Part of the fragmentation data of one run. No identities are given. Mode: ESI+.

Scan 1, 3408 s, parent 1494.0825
#m/e,int
341.229,32
603.685,45
627.604,100
726.515,50
732.620,40
733.653,61
734.664,88
744.678,26
749.293,25
750.609,29
760.613,81
761.697,24
768.706,84
990.964,29

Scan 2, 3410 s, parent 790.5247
#m/e,int
184.002,8
605.606,29
649.576,95
667.582,7
731.565,10
747.523,100

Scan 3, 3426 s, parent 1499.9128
#m/e,int
146.981,17
184.073,100
267.829,5
292.842,5
599.498,13
664.569,6
681.478,15
715.654,5
723.493,8
740.554,7
752.836,5
1350.937,5
1358.822,5
1499.910,23

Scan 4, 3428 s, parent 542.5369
#m/e,int
256.262,6
257.266,10
266.283,8
267.286,15
268.289,7
284.293,12
285.297,26
286.300,12
303.307,4
506.517,6
524.528,100

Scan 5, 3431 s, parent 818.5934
#m/e,int
183.991,88
550.389,13
633.676,8
677.648,6
758.663,18
759.613,100
775.568,7

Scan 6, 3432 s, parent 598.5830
#m/e,int
171.145,8
269.274,6
311.182,6
437.465,10
465.492,33
479.554,11
493.489,19
521.705,12
540.612,14
542.339,8
543.481,5
580.596,55
581.589,69
598.589,100

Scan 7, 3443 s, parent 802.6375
#m/e,int
183.989,100
184.974,22
186.006,7
387.298,5
390.354,14
413.418,8
416.323,13
442.359,6
444.435,5
603.668,16
617.740,6
743.577,13
744.735,28
784.592,14

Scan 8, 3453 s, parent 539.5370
#m/e,int
254.232,5
281.324,58
282.280,100
283.235,42
284.205,5
299.283,18
300.271,27
301.289,10
310.308,7
520.561,9
521.571,10

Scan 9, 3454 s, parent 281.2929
#m/e,int
95.042,7
123.043,6
135.043,6
149.147,8
151.171,7
155.068,6
180.137,6
184.207,7
245.237,11
246.213,36
247.284,23
263.225,33
264.306,100
265.334,44

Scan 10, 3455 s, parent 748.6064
#m/e,int
184.073,100
185.076,25
186.077,11

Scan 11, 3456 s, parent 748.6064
#m/e,int
184.016,100
184.990,26
185.982,8
705.552,14

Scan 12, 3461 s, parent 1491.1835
#m/e,int
744.670,61
745.708,62
746.697,100
747.643,89
758.661,11
759.679,12
760.710,12
761.664,10
927.643,7
928.715,8
930.720,6
1432.094,9

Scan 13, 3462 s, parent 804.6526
#m/e,int
146.981,16
184.073,100
185.076,14
186.077,11
605.548,39
621.534,5
649.514,11
663.526,4
745.513,14

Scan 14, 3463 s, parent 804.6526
#m/e,int
605.628,100
619.688,5
635.631,7
663.708,4
745.631,27
746.689,51
747.571,6
786.737,5

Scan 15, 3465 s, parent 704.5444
#m/e,int
339.316,16
340.312,27
341.293,17
364.296,69
365.283,100
366.267,55
391.297,5
685.613,7
686.617,30

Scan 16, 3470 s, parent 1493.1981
#m/e,int
746.675,100
747.639,86
760.642,16
761.672,14
929.756,7
930.707,8
1434.044,6

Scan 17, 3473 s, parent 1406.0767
#m/e,int
339.275,17
340.319,10
364.305,43
365.265,25
561.552,10
562.601,16
563.625,9
685.701,6
702.669,62
703.625,100
704.619,57
924.923,10
925.900,27
926.872,34

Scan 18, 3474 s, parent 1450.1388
#m/e,int
746.642,60
747.670,100
748.635,73
970.860,4

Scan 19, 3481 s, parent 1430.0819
#m/e,int
339.234,20
364.229,19
390.240,39
561.517,11
587.546,15
702.520,65
710.558,5
727.958,11
728.589,100
950.754,50

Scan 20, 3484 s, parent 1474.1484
#m/e,int
746.647,74
772.647,100
994.890,42
1457.701,4

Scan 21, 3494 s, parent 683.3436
#m/e,int
291.239,17
309.268,100
314.377,6
339.961,33
442.336,8
537.575,42
559.605,20
562.533,19
563.627,26
584.549,24
585.619,23
664.522,14
665.678,39
666.337,58

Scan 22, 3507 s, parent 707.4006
#m/e,int
321.974,38
333.322,28
351.328,100
583.541,5
609.520,7
688.832,4
690.241,53

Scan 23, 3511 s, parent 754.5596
#m/e,int
361.332,16
362.299,27
363.293,15
390.319,5
392.321,68
393.315,100
394.301,53
613.580,12
735.669,5
736.614,29

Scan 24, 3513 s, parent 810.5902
#m/e,int
146.982,100
184.073,86
467.252,5
605.550,43
606.552,13
627.531,51
628.534,16
751.523,11

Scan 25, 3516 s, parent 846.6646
#m/e,int
183.973,26
661.599,19
663.705,5
786.603,15
787.616,100
788.664,50
828.757,7

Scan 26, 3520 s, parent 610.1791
#m/e,int
147.065,7
149.045,12
221.084,33
239.094,7
266.998,16
281.050,23
285.009,17
299.061,10
355.069,100
400.983,16
415.036,11

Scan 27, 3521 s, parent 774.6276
#m/e,int
164.008,6
184.073,100
185.076,17
186.077,6
633.519,6
731.497,16

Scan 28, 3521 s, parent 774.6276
#m/e,int
184.002,90
185.018,15
414.328,9
481.294,4
633.624,18
651.630,9
731.576,100
774.627,6

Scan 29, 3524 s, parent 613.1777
#m/e,int
149.044,23
221.084,42
222.084,27
223.080,22
281.050,17
282.050,20
283.047,19
287.006,16
355.069,41
356.069,88
357.066,95
358.067,100
402.982,17
403.981,21

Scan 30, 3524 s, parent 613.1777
#m/e,int
221.091,5
222.189,4
282.103,4
283.053,5
355.148,41
356.130,81
357.138,99
358.119,100
372.222,4
373.155,5
374.137,6
580.201,12
596.096,7

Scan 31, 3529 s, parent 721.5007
#m/e,int
183.990,100
185.070,25
186.060,5
575.527,9
580.755,13
581.670,17
597.573,11
598.645,8
663.559,37
679.752,4
687.472,5
704.718,8

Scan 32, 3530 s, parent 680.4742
#m/e,int
624.300,4
662.861,25
663.497,100

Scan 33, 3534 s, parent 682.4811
#m/e,int
297.286,24
311.330,47
442.372,9
480.473,5
537.542,13
538.652,18
554.612,6
584.583,6
600.505,6
623.511,8
627.337,7
664.557,62
665.440,100
673.886,6

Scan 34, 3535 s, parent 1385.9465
#m/e,int
613.262,44
668.758,66
810.882,100
821.643,46
853.004,69
879.605,91
946.017,59
1019.918,52
1078.994,74
1125.546,49
1303.537,47
1314.412,46
1344.121,73
1367.750,76

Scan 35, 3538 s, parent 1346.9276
#m/e,int
502.471,25
515.621,11
726.455,58
803.248,35
810.738,18
837.664,42
962.777,86
974.741,29
1082.205,100
1126.463,34
1275.311,20

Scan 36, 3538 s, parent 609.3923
#m/e,int
149.044,7
221.083,21
281.049,20
299.059,8
355.068,100
400.984,12
415.035,7
440.204,6
441.207,8
496.267,51
497.269,99
552.328,17
553.332,73
609.394,16

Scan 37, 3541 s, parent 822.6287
#m/e,int
184.044,100
681.706,13

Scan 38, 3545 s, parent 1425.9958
#m/e,int
627.618,22
671.397,30
685.533,24
724.477,100
772.800,29
789.379,37
810.712,28
811.696,44
817.514,38
819.578,27
837.754,23
1396.830,33
1399.852,22
1408.160,79

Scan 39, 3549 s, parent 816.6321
#m/e,int
184.023,100
184.996,26
186.000,9
432.379,11
757.627,25
798.797,4

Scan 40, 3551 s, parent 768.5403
#m/e,int
120.966,52
145.997,5
146.981,24
164.008,91
184.073,41
265.252,5
441.237,10
563.538,21
585.521,10
605.549,100
627.530,92
686.437,6
709.512,33
725.507,17

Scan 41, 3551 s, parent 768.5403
#m/e,int
163.919,5
407.386,5
588.707,4
627.626,54
645.658,6
686.539,6
708.794,10
709.615,95
724.999,5
725.615,100

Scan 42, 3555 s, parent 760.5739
#m/e,int
183.981,100
605.598,10

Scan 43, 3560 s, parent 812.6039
#m/e,int
146.981,96
147.985,6
184.073,100
185.076,6
207.998,23
605.549,14
606.551,37
607.555,18
627.530,20
628.533,97
629.537,46
752.525,69
753.528,38
812.608,28

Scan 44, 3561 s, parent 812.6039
#m/e,int
183.988,5
627.622,4
628.612,16
629.609,7
751.838,13
752.620,100
753.520,40

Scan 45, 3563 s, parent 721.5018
#m/e,int
183.987,100
184.986,10
580.681,9
597.669,5
703.643,7

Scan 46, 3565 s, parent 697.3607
#m/e,int
305.330,21
323.333,100
324.316,5
340.037,32
678.949,5
680.313,44

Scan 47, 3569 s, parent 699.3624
#m/e,int
153.123,5
305.240,25
306.367,10
323.304,100
324.316,45
325.372,47
340.041,19
341.044,10
342.034,28
680.377,6
681.527,22
682.323,100

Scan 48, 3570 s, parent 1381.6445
#m/e,int
549.506,13
768.711,14
799.613,13
810.744,21
813.648,38
814.782,100
815.751,40
913.623,14
1061.801,18
1166.312,13
1263.642,15
1325.825,17
1352.525,16
1363.006,33

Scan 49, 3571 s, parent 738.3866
#m/e,int
294.331,5
295.323,4
400.388,6
597.660,4
695.594,100

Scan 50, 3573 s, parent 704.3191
#m/e,int
184.073,57
260.056,2
340.288,3
368.358,4
704.320,100

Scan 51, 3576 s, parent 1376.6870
#m/e,int
569.524,30
772.462,27
810.909,29
827.631,35
838.699,31
861.897,32
897.622,43
1215.914,100
1314.719,39
1317.040,29
1333.396,39
1340.927,33
1358.442,61
1359.348,86

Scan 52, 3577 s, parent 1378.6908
#m/e,int
811.041,100
848.721,45
964.825,81
968.153,50
984.339,54
1015.085,92
1058.978,56
1068.591,62
1105.147,36
1319.988,49
1324.468,60
1343.984,65
1349.236,53
1359.927,55

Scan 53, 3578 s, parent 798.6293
#m/e,int
184.006,100
184.965,10
656.723,8
657.670,37
738.672,8
739.619,16
755.665,6
798.629,90

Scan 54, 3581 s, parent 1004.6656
#m/e,int
219.148,40
365.275,11
384.227,23
494.302,15
550.330,36
568.371,17
602.366,12
730.516,16
786.559,60
820.571,13
834.578,25
892.632,20
948.632,100
986.720,23

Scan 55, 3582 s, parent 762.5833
#m/e,int
184.013,100
185.013,17
186.013,5
607.594,5
638.754,6
663.545,16

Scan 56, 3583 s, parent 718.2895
#m/e,int
184.019,95
339.321,9
340.337,9
364.316,6
378.309,38
379.330,40
380.336,8
392.370,17
393.363,20
394.338,5
478.413,6
577.640,100
699.686,17
700.708,12

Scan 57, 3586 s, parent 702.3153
#m/e,int
339.347,27
364.301,100
392.428,4
684.647,15

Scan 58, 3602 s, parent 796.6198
#m/e,int
184.018,97
654.810,7
655.667,100
736.676,51
737.646,43
752.637,6

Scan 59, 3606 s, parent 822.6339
#m/e,int
183.994,79
681.627,100
762.645,10
763.626,41

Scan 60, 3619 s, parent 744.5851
#m/e,int
183.993,100
504.391,8
603.595,27
726.704,5

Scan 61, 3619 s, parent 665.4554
#m/e,int
552.330,15
553.333,26
608.392,34
609.395,95
665.453,100

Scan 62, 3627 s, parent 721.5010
#m/e,int
184.073,100
185.076,10

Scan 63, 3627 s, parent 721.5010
#m/e,int
183.993,100
184.983,10
565.648,16
566.734,5
580.573,7
597.708,5
663.707,6
702.801,5
703.771,17
704.662,5

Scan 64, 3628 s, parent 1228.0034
#m/e,int
468.650,15
634.825,17
734.947,18
760.716,100
824.957,18
981.947,17
1008.773,16
1071.373,15
1125.445,27
1129.981,16
1144.452,25
1167.869,25
1192.257,21
1209.890,15

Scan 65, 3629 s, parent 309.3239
#m/e,int
309.237,1
309.256,1
309.325,100
309.386,1

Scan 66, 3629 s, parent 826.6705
#m/e,int
120.966,14
145.997,4
164.008,19
184.073,100
185.076,19
186.077,6
222.013,5
335.330,9
487.220,14
685.551,36
703.561,6
783.526,35

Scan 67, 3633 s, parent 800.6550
#m/e,int
183.983,100
184.969,17
620.734,5
659.626,27
740.713,5
757.595,24
782.717,23
800.651,34

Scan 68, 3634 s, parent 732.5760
#m/e,int
95.085,5
184.073,51
294.314,6
295.318,7
339.288,61
340.292,100
341.294,59
365.263,7
367.319,24
368.323,46
369.326,32
392.291,9
393.294,16
394.297,10

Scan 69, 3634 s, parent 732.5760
#m/e,int
339.365,15
340.340,25
341.370,15
364.327,23
365.338,31
366.324,16
367.390,6
368.392,11
369.395,7
392.367,64
393.363,100
394.324,59
713.761,5
714.672,36

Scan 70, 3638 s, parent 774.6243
#m/e,int
167.979,4
184.073,100
185.076,16
186.077,5

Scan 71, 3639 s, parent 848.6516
#m/e,int
184.073,22
848.654,100

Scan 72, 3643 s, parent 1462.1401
#m/e,int
364.281,11
392.422,31
393.365,26
394.466,15
589.621,9
590.766,29
730.770,36
731.800,100
732.713,30
798.634,11
827.577,9
981.804,47
982.831,51
1380.113,12

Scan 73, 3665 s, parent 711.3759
#m/e,int
319.304,25
337.314,100
339.945,32
442.240,6
564.717,6
565.574,95
586.639,5
587.550,44
590.517,14
591.586,27
612.646,18
613.704,17
693.759,33
694.373,42

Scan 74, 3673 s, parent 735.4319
#m/e,int
183.960,12
321.976,29
361.346,36
379.360,100
589.590,14
592.629,4
593.649,9
594.624,12
611.584,22
615.597,5
637.611,9
716.927,6
718.294,37

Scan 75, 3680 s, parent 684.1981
#m/e,int
147.065,11
149.044,20
207.032,12
221.084,41
225.042,18
239.094,8
266.998,11
281.050,17
285.009,11
341.017,100
355.069,57
359.027,46
400.983,14
429.087,33

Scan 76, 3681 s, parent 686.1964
#m/e,int
149.044,39
221.084,64
225.042,30
341.017,100
342.017,57
343.015,99
355.069,57
356.069,34
357.067,60
359.027,45
360.028,27
361.025,46
429.087,23
431.085,46

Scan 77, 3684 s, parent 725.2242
#m/e,int
351.401,8
361.428,27
364.393,100
365.320,33
386.345,8
600.735,24
627.661,27
666.634,29
669.656,16
681.656,50
682.568,27
706.842,22
707.663,34
708.545,15

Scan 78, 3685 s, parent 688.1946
#m/e,int
147.065,26
149.044,46
221.084,42
223.080,29
225.043,25
227.039,22
341.016,35
342.017,37
343.014,100
344.015,41
345.012,37
357.067,28
361.025,48
362.024,21

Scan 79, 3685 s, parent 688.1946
#m/e,int
341.071,6
342.089,7
343.054,16
344.045,6
345.050,9
356.143,7
357.106,22
358.101,9
359.071,10
429.149,16
430.163,25
431.145,100
432.138,58
433.112,95

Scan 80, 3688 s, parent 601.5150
#m/e,int
95.085,24
109.101,17
119.085,19
121.101,19
131.085,21
133.101,15
145.101,23
159.117,14
269.226,15
271.241,16
285.221,19
509.471,35
527.481,16
601.513,100

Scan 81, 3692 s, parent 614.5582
#m/e,int
264.246,4
313.280,26
314.270,40
315.331,24
339.296,16
340.278,33
341.356,27
579.588,100
595.679,5
596.717,21
597.579,98

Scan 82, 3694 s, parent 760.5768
#m/e,int
183.988,100
619.699,11

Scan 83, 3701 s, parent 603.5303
#m/e,int
93.069,11
95.085,55
97.101,32
107.085,13
109.101,39
111.116,15
121.101,39
123.116,17
135.117,41
149.132,22
247.241,20
264.268,17
265.253,38
603.528,100

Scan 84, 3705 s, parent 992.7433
#m/e,int
608.905,12
631.765,12
796.899,16
810.670,12
822.940,10
910.751,12
921.946,11
932.844,14
933.734,25
934.753,20
965.318,12
974.848,100
975.762,56
983.782,9

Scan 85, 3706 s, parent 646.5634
#m/e,int
189.080,5
203.083,7
269.187,9
270.190,11
287.204,38
288.190,33
341.299,27
342.281,33
361.260,11
362.355,13
610.681,6
628.608,100
629.534,14

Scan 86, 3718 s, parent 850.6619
#m/e,int
183.997,100
709.684,59
790.703,6
791.656,12

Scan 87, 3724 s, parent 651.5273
#m/e,int
632.760,11
633.761,100

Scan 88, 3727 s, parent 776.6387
#m/e,int
183.992,100
184.972,24
185.968,7
652.633,27
733.562,5
776.650,14

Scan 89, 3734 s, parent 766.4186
#m/e,int
120.966,10
146.981,20
164.008,14
184.073,100
279.268,5
603.569,4
707.497,12
723.528,14

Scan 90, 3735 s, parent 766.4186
#m/e,int
183.988,24
625.576,10
641.717,5
668.524,8
707.518,100
723.576,97
748.660,7
749.619,7

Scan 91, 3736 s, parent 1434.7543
#m/e,int
709.629,33
836.870,38
850.698,32
1011.819,45
1164.106,49
1201.142,37
1270.795,32
1294.912,35
1334.314,68
1376.471,39
1389.454,34
1396.262,97
1404.389,35
1426.121,100

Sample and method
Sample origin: Homo sapiens
MS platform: LTQ Orbitrap Velos
Time: 24 hours
Material: Calu-3 2B4 cells
Method: lipidomics, positive mode
Treatment: MERS-CoV delta4b mutant infection
Project: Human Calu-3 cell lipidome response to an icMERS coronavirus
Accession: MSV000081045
